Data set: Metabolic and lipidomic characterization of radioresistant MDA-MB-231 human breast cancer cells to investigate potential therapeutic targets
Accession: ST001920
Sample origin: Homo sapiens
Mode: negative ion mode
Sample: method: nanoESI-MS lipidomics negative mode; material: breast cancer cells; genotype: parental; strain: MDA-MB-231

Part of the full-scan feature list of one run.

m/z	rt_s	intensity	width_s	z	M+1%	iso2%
774.6	64	3.0e3	7	-	-	-
622.3	64	2.8e3	4	-	-	-
1063.5	64	2.4e3	13	-	-	-
592.1	64	5.2e3	11	-	-	-
718.6	64	5.1e3	6	-	-	-
809.5	64	3.8e3	15	-	-	-
810.3	64	3.5e3	4	-	-	-
1067.1	64	3.1e3	2	-	-	-
791.3	64	2.7e3	9	-	-	-
580.7	64	2.7e3	3	-	-	-
549.9	64	4.7e3	3	1	41	-
560.4	64	3.4e3	2	-	-	-
510.6	64	3.3e3	8	-	-	-
1041.1	64	3.1e3	6	-	-	-
1069.0	64	3.1e3	3	-	-	-
577.6	64	2.9e3	1	-	-	-
1069.3	64	2.5e3	3	-	-	-
575.6	64	2.5e3	2	-	-	-
816.4	64	2.4e3	4	-	-	-
720.6	64	2.4e3	3	-	-	-
820.5	64	2.3e3	2	-	-	-
806.6	64	3.8e3	6	-	-	-
551.1	64	3.1e3	6	-	-	-
589.8	64	2.9e3	2	-	-	-
578.6	64	2.5e3	1	-	-	-
1040.2	64	2.5e3	5	-	-	-
624.2	64	2.3e3	5	-	-	-
648.2	64	2.2e3	3	-	-	-
818.7	64	3.0e3	2	-	-	-
1014.6	64	2.8e3	3	1	83	-
764.5	64	2.3e3	5	-	-	-
807.7	64	5.7e3	8	-	-	-
567.0	64	4.6e3	7	-	-	-
791.5	64	2.8e3	11	-	-	-
774.3	64	2.5e3	3	-	-	-
642.9	64	2.3e3	5	-	-	-
810.0	64	3.7e3	17	-	-	-
617.1	64	3.2e3	1	1	63	-
1068.5	64	2.6e3	5	-	-	-
1061.4	64	2.3e3	3	-	-	-
595.2	65	5.4e3	8	-	-	-
583.7	65	3.9e3	2	-	-	-
533.2	65	3.1e3	7	-	-	-
1066.2	65	3.1e3	18	-	-	-
549.4	65	2.3e3	4	-	-	-
836.5	65	4.5e3	7	-	-	-
806.3	65	3.3e3	2	-	-	-
838.5	65	2.8e3	6	-	-	-
1065.1	65	2.7e3	14	-	-	-
749.6	65	2.6e3	5	-	-	-
812.4	65	2.6e3	7	-	-	-
569.0	65	2.4e3	2	-	-	-
783.2	65	2.3e3	5	-	-	-
509.3	65	4.5e3	3	-	-	-
888.6	65	4.2e3	5	-	-	-
617.1	65	3.6e3	10	-	-	-
719.5	65	3.4e3	7	-	-	-
773.6	65	2.6e3	6	-	-	-
1091.6	65	2.6e3	3	-	-	-
722.7	65	2.3e3	3	-	-	-
1042.5	65	2.2e3	8	-	-	-
873.5	65	2.2e3	1	-	-	-
809.0	65	4.9e3	19	-	-	-
613.0	65	4.0e3	7	-	-	-
613.9	65	3.8e3	3	-	-	-
582.0	65	3.3e3	2	-	-	-
626.2	65	2.7e3	12	1	52	-
631.2	65	2.6e3	7	-	-	-
1058.8	65	2.3e3	3	-	-	-
583.3	65	4.9e3	12	-	-	-
718.7	65	4.0e3	2	-	-	-
552.1	65	3.8e3	7	-	-	-
618.0	65	3.4e3	14	-	-	-
601.1	65	2.7e3	12	-	-	-
625.4	65	2.5e3	9	-	-	-
548.1	65	2.4e3	2	-	-	-
612.1	65	4.8e3	9	-	-	-
595.0	65	4.2e3	1	-	-	-
606.9	65	4.2e3	12	-	-	-
758.8	65	4.2e3	6	-	-	-
791.7	65	2.5e3	1	-	-	-
627.1	65	2.3e3	3	-	-	-
577.8	65	4.7e3	4	-	-	-
511.2	65	4.3e3	2	-	-	-
632.9	65	3.3e3	4	-	-	-
834.7	65	3.2e3	5	-	-	-
569.2	65	3.0e3	8	1	53	-
634.9	65	2.7e3	14	-	-	-
618.8	65	2.4e3	1	-	-	-
628.1	65	2.4e3	3	-	-	-
636.2	65	2.3e3	12	-	-	-
639.2	65	2.3e3	10	-	-	-
818.5	65	5.3e3	6	-	-	-
1040.5	65	3.3e3	13	-	-	-
534.0	65	3.2e3	6	-	-	-
568.2	66	5.5e3	7	1	38	29
587.9	66	4.4e3	14	-	-	-
607.5	66	3.1e3	2	-	-	-
832.6	66	2.6e3	3	-	-	-
821.5	66	2.3e3	3	-	-	-
